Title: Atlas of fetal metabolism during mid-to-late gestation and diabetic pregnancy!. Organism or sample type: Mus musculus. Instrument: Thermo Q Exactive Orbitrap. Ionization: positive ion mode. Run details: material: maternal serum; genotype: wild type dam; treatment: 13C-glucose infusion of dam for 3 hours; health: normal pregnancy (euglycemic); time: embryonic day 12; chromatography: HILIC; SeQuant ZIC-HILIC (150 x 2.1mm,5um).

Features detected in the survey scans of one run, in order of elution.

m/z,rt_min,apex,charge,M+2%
351.1653,5.15,3.6e4,-,-
237.1955,5.15,3.6e4,-,-
150.0452,5.15,3.4e4,-,-
215.1387,5.15,3.2e4,-,-
138.0365,5.15,3.1e4,-,-
150.0832,5.15,3.0e4,-,-
178.1069,5.15,2.6e4,-,-
155.0446,5.15,2.5e4,-,-
221.1018,5.15,1.9e4,-,-
116.1071,5.20,2.6e5,-,-
144.0805,5.20,2.2e5,1,-
373.1691,5.20,1.8e5,-,-
361.1450,5.20,1.6e5,1,-
119.0161,5.20,1.5e5,-,-
205.0867,5.20,1.1e5,-,-
118.0654,5.20,1.1e5,-,-
170.0597,5.20,9.9e4,-,-
206.0942,5.20,8.8e4,-,-
132.0807,5.20,8.3e4,-,-
370.1590,5.20,7.6e4,-,-
443.2274,5.20,6.2e4,-,-
98.0967,5.20,5.1e4,-,-
130.0645,5.20,4.7e4,-,-
143.0724,5.20,4.1e4,-,-
188.0005,5.20,3.7e4,-,-
284.1514,5.20,3.1e4,-,-
238.1278,5.20,2.9e4,-,-
160.0754,5.20,2.8e4,-,-
132.0654,5.25,1.5e5,-,-
129.0658,5.25,1.3e5,-,-
205.1748,5.25,1.2e5,-,-
134.1585,5.25,1.2e5,-,-
212.0819,5.25,8.1e4,-,-
509.1147,5.25,7.9e4,-,-
134.1120,5.25,7.8e4,-,-
218.1129,5.25,7.7e4,-,-
205.0887,5.25,6.8e4,-,-
162.1120,5.25,6.6e4,-,-
491.1139,5.25,6.6e4,-,-
208.1902,5.25,5.0e4,-,-
